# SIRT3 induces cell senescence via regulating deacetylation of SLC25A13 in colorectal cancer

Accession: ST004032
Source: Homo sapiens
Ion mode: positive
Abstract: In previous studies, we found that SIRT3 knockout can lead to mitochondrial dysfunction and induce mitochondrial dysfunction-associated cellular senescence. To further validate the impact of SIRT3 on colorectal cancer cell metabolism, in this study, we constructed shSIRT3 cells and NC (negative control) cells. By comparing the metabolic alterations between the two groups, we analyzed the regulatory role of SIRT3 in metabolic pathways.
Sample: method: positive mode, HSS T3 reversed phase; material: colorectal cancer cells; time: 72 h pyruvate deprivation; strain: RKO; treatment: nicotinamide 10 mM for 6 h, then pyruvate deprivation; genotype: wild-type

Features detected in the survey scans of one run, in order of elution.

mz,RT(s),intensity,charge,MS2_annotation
89.0599,10,2.3e7,-,
84.0811,12,6.4e7,-,
84.0811,19,6.0e7,1,
115.1116,22,1.3e7,-,
89.0599,23,2.5e7,-,
99.0805,24,1.3e7,-,
84.0811,25,6.0e7,-,
99.0805,28,1.4e7,-,
115.1116,32,1.3e7,-,
84.0811,35,5.5e7,-,
89.0599,40,2.4e7,-,
99.0805,54,1.2e7,-,
145.0490,55,7.3e6,-,C6H9O4+
84.0811,57,4.3e7,-,
105.0032,60,1.3e7,-,
86.9930,61,1.2e7,-,
128.0189,64,7.6e7,1,
110.0086,64,2.2e7,1,
145.0340,64,1.0e7,1,
129.0197,64,9.7e6,1,
151.0347,64,9.5e6,1,
100.0244,64,6.8e6,1,
105.0033,65,7.7e7,1,
123.0136,65,1.0e7,1,
106.0041,65,9.9e6,1,
146.0292,65,9.7e6,1,
132.9977,65,9.6e6,1,
86.9930,66,3.6e7,1,
130.0859,66,9.1e6,1,
146.1646,67,3.8e7,1,spermidine; C7H19N3 [M+H]+
147.1122,67,1.8e7,1,
204.9562,68,7.2e6,1,
90.9768,68,9.7e7,-,
272.9431,68,1.0e7,1,
408.9173,68,6.8e6,1,
340.9302,68,6.5e6,1,
226.9505,71,2.5e8,1,
90.9768,71,1.2e8,1,
362.9246,71,7.1e7,1,
158.9634,71,7.0e7,-,
430.9119,71,6.5e7,1,
294.9376,71,4.5e7,1,
498.8991,71,4.0e7,1,
566.8860,71,3.6e7,-,
702.8599,71,2.8e7,1,
634.8729,71,2.7e7,1,
242.9243,71,2.3e7,1,
115.0364,71,2.1e7,1,
770.8470,71,2.0e7,-,
838.8341,71,1.8e7,1,
378.8984,71,9.1e6,-,
600.8794,71,8.6e6,1,
906.8214,71,8.6e6,-,
446.8855,71,7.8e6,-,
668.8664,71,7.0e6,1,
310.9113,71,6.1e6,-,
232.9165,73,3.1e7,-,
278.9217,73,1.4e7,-,
191.0758,73,6.5e6,-,
142.9476,74,7.4e7,-,
80.9481,74,2.6e7,-,
180.9032,74,1.1e7,-,
290.8747,74,1.0e7,-,
82.9452,75,2.2e7,-,
222.8877,75,1.2e7,-,
280.8459,75,6.1e6,-,
80.9482,76,9.2e7,-,
216.9218,76,3.2e7,1,
82.9452,76,3.2e7,-,
206.8931,76,2.1e7,-,
138.9059,76,1.8e7,-,
264.8513,76,1.5e7,-,
266.8483,76,1.4e7,-,
96.9219,76,1.4e7,-,
208.8901,76,1.3e7,-,
254.8225,76,1.2e7,-,
140.9029,76,1.1e7,-,
324.8067,76,9.5e6,-,
148.9347,76,9.0e6,-,
258.8166,76,8.0e6,-,
196.8643,76,7.9e6,-,
382.7650,76,7.8e6,-,
322.8096,76,7.3e6,-,
392.7937,76,7.3e6,-,
198.8613,76,7.1e6,-,
274.8800,76,6.4e6,-,
206.0544,77,4.3e7,1,
197.1001,77,1.7e7,-,
256.8195,77,1.5e7,-,
178.0580,77,8.9e6,-,
150.0132,77,6.9e6,-,
175.1183,78,1.6e8,1,Arginine; C6H14N4O2 [M+H]+
90.0552,78,5.8e7,-,
156.0762,78,3.8e7,-,C6H9N3O2 [M+H]+
188.1749,78,2.0e7,-,N1-Acetylspermidine; C9H21N3O [M+H]+
112.0368,78,8.3e6,-,
143.9875,78,7.8e6,-,
110.0712,78,7.6e6,-,
238.0440,78,7.4e6,-,
134.0184,78,7.1e6,-,
122.0809,78,6.1e6,-,
120.0653,79,2.1e8,1,C4H10NO3+
142.0469,79,7.6e7,1,
164.0287,79,6.5e7,1,
184.0726,79,5.4e7,1,Phosphocholine; C5H15NO4P [M]+
280.0907,79,4.9e7,1,
105.1103,79,4.3e7,1,
221.9870,79,8.4e6,-,
106.0498,79,7.0e6,-,
338.0490,79,6.7e6,-,
180.0025,79,6.2e6,-,
258.1089,80,1.7e8,1,C8H21NO6P+
203.0517,80,6.7e7,1,
84.0811,80,2.2e7,-,
102.0550,80,2.1e7,-,
243.1823,80,1.5e7,-,
296.0645,80,8.4e6,-,
283.9868,80,7.1e6,-,
219.0256,80,6.8e6,-,
148.0598,81,5.6e7,1,glutamic acid; C5H9NO4 [M+H]+
170.0417,81,2.2e7,-,
130.0495,81,1.6e7,1,
192.0235,81,1.3e7,-,
84.0447,81,1.3e7,1,
98.9843,81,1.1e8,-,
118.0861,81,3.9e7,-,
175.0570,81,7.6e6,-,
127.0386,81,7.3e6,-,C6H7O3+
162.1118,82,1.1e8,1,C7H16NO3+
164.9293,82,2.7e7,-,
262.9057,82,1.0e7,-,
120.9659,82,8.2e6,-,
137.0704,83,3.2e8,1,
173.0414,84,3.8e7,1,
115.0364,85,3.7e7,1,
114.0660,85,1.7e7,-,
354.0753,85,6.3e6,-,
129.0655,86,7.9e7,1,C5H9N2O2+
265.1105,86,4.8e7,1,C12H17N4OS+
244.0780,86,3.9e7,1,C8H15NNaO6+
178.0702,86,2.4e7,1,C6H12NO5+
90.0551,86,2.2e7,-,
332.0935,86,1.8e7,1,N-acetylneuraminate; C11H19NO9 [M+Na]+
204.0858,86,1.1e7,1,C8H14NO5+
122.0709,86,1.1e7,1,C6H8N3+
324.0574,86,8.1e6,-,
310.1117,86,6.2e6,-,C11H20NO9+
116.0704,86,6.1e8,-,
133.0796,86,8.0e7,1,
263.1449,86,5.3e7,-,C8H19N6O4+
652.0494,86,2.3e7,1,
136.0476,86,1.6e7,-,
138.0520,86,1.6e7,-,
674.0311,86,1.3e7,-,
132.0815,86,1.1e7,-,
132.0711,86,1.0e7,-,
347.0233,86,1.0e7,-,
348.0684,86,7.9e6,-,
83.0607,86,7.5e6,-,
160.1325,86,7.0e6,-,
364.0634,86,6.8e6,-,
132.0805,86,6.6e6,-,
144.0649,86,6.4e6,-,
204.1222,87,5.8e7,1,C9H18NO4+
101.0032,89,8.2e6,-,
79.0216,90,5.7e7,1,
256.8195,90,1.0e7,-,
82.9452,90,9.8e6,-,
254.8225,90,7.3e6,-,
118.0861,91,1.7e8,1,
80.9482,91,2.8e7,-,
140.0677,91,9.2e6,1,
162.0495,91,8.2e6,-,
138.9059,91,6.7e6,-,
307.0819,93,3.4e7,2,
613.1564,93,8.7e6,1,
175.1183,93,8.3e6,-,Arginine; C6H14N4O2 [M+H]+
635.1382,93,6.5e6,1,
258.1090,95,1.3e7,-,C8H21NO6P+
184.0726,95,1.1e7,-,Phosphocholine; C5H15NO4P [M]+
203.0518,95,7.8e6,-,
90.0552,98,8.6e6,-,
137.0704,100,2.3e7,-,1-Methylnicotinamide; C7H9N2O [M]+
142.9475,101,1.9e7,-,
79.0216,102,2.9e7,-,
84.0811,102,2.0e7,-,
98.9843,104,5.5e7,-,
132.0763,105,6.4e7,-,
145.0490,105,8.2e6,-,C6H9O4+
79.0216,109,3.8e7,-,
145.0490,111,8.2e6,-,C6H9O4+
174.0379,112,1.1e7,-,
113.0344,113,3.9e7,-,C4H5N2O2+
152.0561,114,2.5e7,1,C5H6N5O+
145.0490,115,7.8e6,-,C6H9O4+
130.0495,115,7.1e6,-,
118.0860,116,1.8e8,1,
123.0550,116,9.6e6,-,C6H7N2O+
133.0313,116,6.3e6,-,
79.0216,117,4.0e7,-,
150.0577,118,9.0e7,-,Methionine; C5H11NO2S [M+H]+
115.1116,118,8.9e6,-,
148.0420,118,1.6e7,-,C5H10NO2S+
79.0216,119,5.4e7,-,
127.0386,119,1.1e7,-,C6H7O3+
101.0032,119,6.9e6,-,
84.0447,122,6.8e6,-,
89.0599,123,1.5e7,-,
150.0768,123,8.4e6,1,
148.0421,125,2.3e7,1,C5H10NO2S+
84.0447,127,7.2e6,-,
136.0612,128,1.2e7,1,
150.0577,129,3.2e8,-,Methionine; C5H11NO2S [M+H]+
133.0313,129,7.5e7,-,C5H9O2S+
113.0344,129,7.5e7,-,C4H5N2O2+
186.0865,129,2.0e7,1,C7H12N3O3+
115.1116,129,1.0e7,-,
102.0550,129,6.6e6,-,
174.0379,130,2.6e7,1,
84.0811,130,2.1e7,-,
325.0864,130,1.8e7,1,
153.0530,131,8.8e6,1,
136.0613,131,6.8e6,-,
130.0495,131,1.3e7,-,
79.0216,131,9.6e6,-,
145.0490,131,9.5e6,-,C6H9O4+
152.0560,132,4.9e8,1,C5H6N5O+
303.1046,132,2.6e7,1,
627.1835,132,1.1e7,1,
301.1062,133,9.6e6,1,
99.0805,133,9.3e6,-,
115.1116,133,9.2e6,-,
145.0489,133,8.4e6,-,C6H9O4+
113.0344,134,1.1e8,-,C4H5N2O2+
150.0578,136,4.5e8,1,
133.0313,136,1.0e8,1,C5H9O2S+
151.0611,136,2.4e7,-,
104.0528,136,1.9e7,1,C4H10NS+
204.1222,137,4.0e7,1,Acetylcarnitine; C9H18NO4 [M]+
148.0421,137,2.5e7,1,C5H10NO2S+
166.0526,137,2.4e7,1,Methionine sulfoxide; C5H11NO3S [M+H]+
130.0495,137,2.0e7,-,
127.0386,137,1.0e7,1,C6H7O3+
102.0550,137,8.2e6,-,
172.0395,137,8.2e6,-,
132.0763,137,8.1e6,-,
113.0344,138,1.2e8,1,
347.0234,139,6.7e6,1,
325.0415,140,1.3e7,1,
98.9842,141,7.1e6,-,
127.0386,142,1.2e7,-,C6H7O3+
145.0490,142,1.0e7,1,C6H9O4+
84.0811,144,2.4e7,-,
245.0757,144,1.0e7,1,Pseudouridine; C9H12N2O6 [M+H]+
267.0575,144,8.1e6,1,
130.0495,145,6.5e7,1,
84.0447,145,1.4e7,1,
152.0312,145,8.0e6,1,C5H7NNaO3+
89.0599,145,1.5e7,-,
84.0811,146,3.4e7,-,
168.0648,146,6.9e6,1,C8H10NO3+
152.0561,148,2.6e7,-,C5H6N5O+
99.0805,148,9.3e6,-,
145.0490,151,8.9e6,-,C6H9O4+
308.0896,152,6.4e7,1,
115.1116,152,9.5e6,-,
159.0270,154,7.1e6,-,
84.0811,156,2.8e7,-,
159.0270,157,1.1e7,-,
123.0550,158,5.0e8,1,C6H6N2O [M+H]+
124.0583,158,3.1e7,1,
159.0271,161,1.6e7,-,
84.0447,162,8.4e6,-,
348.0687,163,3.8e7,1,
84.0811,166,3.3e7,-,
115.1116,166,9.3e6,-,
159.0270,167,1.8e7,-,
138.0423,168,6.5e6,-,
130.0495,169,2.4e7,-,
89.0599,169,1.6e7,-,
99.0805,169,1.0e7,-,
84.0447,169,8.7e6,-,
115.1116,170,1.1e7,-,
84.0811,172,3.1e7,-,
84.0811,174,3.4e7,-,
99.0805,174,1.0e7,-,
99.0805,177,9.8e6,1,
130.0495,178,3.2e7,-,
170.0804,178,6.5e6,-,
159.0270,179,2.1e7,-,
89.0599,179,1.7e7,-,
84.0811,180,3.0e7,-,
295.0648,180,1.8e7,1,
84.0447,182,1.2e7,-,
99.0805,182,1.0e7,-,
137.0409,183,7.1e6,-,
130.0495,184,4.7e7,1,
137.0452,185,1.0e9,1,
273.0829,185,5.3e7,1,
89.0599,185,1.6e7,-,
138.0423,185,1.5e7,1,
127.0386,187,1.1e7,-,C6H7O3+
145.0489,187,1.0e7,-,C6H9O4+
84.0447,188,8.3e6,-,
84.0810,189,3.1e7,-,
115.1116,190,1.1e7,-,
89.0599,191,1.9e7,-,
84.0811,192,3.3e7,-,
84.0810,194,2.9e7,-,
170.0804,194,2.4e7,1,
86.0966,194,8.8e6,-,
89.0599,197,1.8e7,-,
99.0805,197,1.0e7,-,
364.0634,198,1.6e7,1,
84.0447,198,6.6e6,-,
86.0967,201,1.3e8,1,
99.0805,202,1.0e7,-,
145.0489,202,8.2e6,-,C6H9O4+
137.0452,203,7.9e7,-,
268.1390,203,1.4e7,-,C11H18N5O3+
84.0447,203,6.8e6,-,
84.0811,204,3.4e7,-,
75.0445,204,7.7e6,-,
87.1001,204,7.0e6,-,
99.0805,208,1.0e7,-,
87.1000,208,9.8e6,-,
86.0967,209,1.5e8,1,
318.1181,209,6.0e6,1,
165.0539,210,9.0e6,-,
113.0344,210,8.6e6,-,Uracil; C4H4N2O2 [M+H]+
137.0452,210,5.6e7,-,
75.0445,211,6.7e6,-,
608.0858,212,1.8e7,1,
204.0857,212,6.2e6,1,C8H14NO5+
84.0447,213,6.3e6,-,
136.0751,214,1.2e7,-,
99.0805,216,9.9e6,-,
166.0716,217,6.2e6,-,
84.0811,219,2.7e7,-,
113.0344,221,1.3e7,-,
136.0751,221,1.2e7,-,C8H10NO+
166.0716,221,1.1e7,1,
115.1116,222,1.1e7,-,
739.1796,222,6.9e6,1,
133.1048,223,5.3e7,1,
165.0539,223,1.1e7,-,
132.1014,225,8.1e8,1,C6H14NO2+
86.0967,225,1.6e8,1,
137.0452,225,1.7e7,-,
86.0967,229,8.9e7,-,
115.1116,229,1.0e7,-,
84.0447,230,6.3e6,-,
130.0495,231,7.3e6,-,
113.0344,232,1.7e7,-,
127.0386,232,1.1e7,-,C6H7O3+
123.0550,232,1.1e7,-,
145.0489,232,9.7e6,-,C6H9O4+
115.1116,233,1.0e7,-,
136.0752,233,3.2e7,1,C8H10NO+
182.0804,235,1.7e8,1,Tyrosine; C9H11NO3 [M+H]+
165.0540,235,3.0e7,1,
123.0438,235,1.5e7,1,
119.0489,235,7.7e6,1,
147.0434,235,6.8e6,1,
91.0544,235,6.3e6,1,
307.0817,236,2.3e7,2,
113.0344,239,1.9e7,-,
145.0489,239,7.8e6,-,C6H9O4+
84.0811,241,3.5e7,-,
89.0600,249,1.6e7,-,
123.0550,249,8.6e6,-,
130.0495,249,7.0e6,-,
127.0386,250,1.0e7,-,C6H7O3+
145.0489,250,8.5e6,-,C6H9O4+
84.0811,252,3.6e7,-,
113.0344,252,2.6e7,-,C4H5N2O2+
86.0603,252,1.2e7,1,
89.0599,253,1.9e7,-,
115.1116,253,1.2e7,-,
141.9580,256,1.8e7,1,
159.9685,256,1.5e7,1,
90.9479,256,1.2e7,-,
113.9635,256,1.1e7,-,
182.9844,256,9.8e6,-,
136.9526,256,6.6e6,-,
118.9424,256,6.3e6,-,
89.0600,258,1.8e7,-,
99.0805,258,1.1e7,-,
145.0489,262,8.3e6,-,C6H9O4+
84.0811,264,3.8e7,-,
99.0805,268,1.1e7,-,
145.0489,268,8.6e6,-,C6H9O4+
113.0344,270,6.0e7,1,C4H5N2O2+
84.0811,270,4.2e7,-,
245.0757,270,2.1e7,1,
267.0574,271,1.6e7,1,
89.0600,271,1.6e7,-,
123.0550,276,8.1e6,-,
99.0805,277,1.1e7,-,
115.1116,281,1.2e7,-,
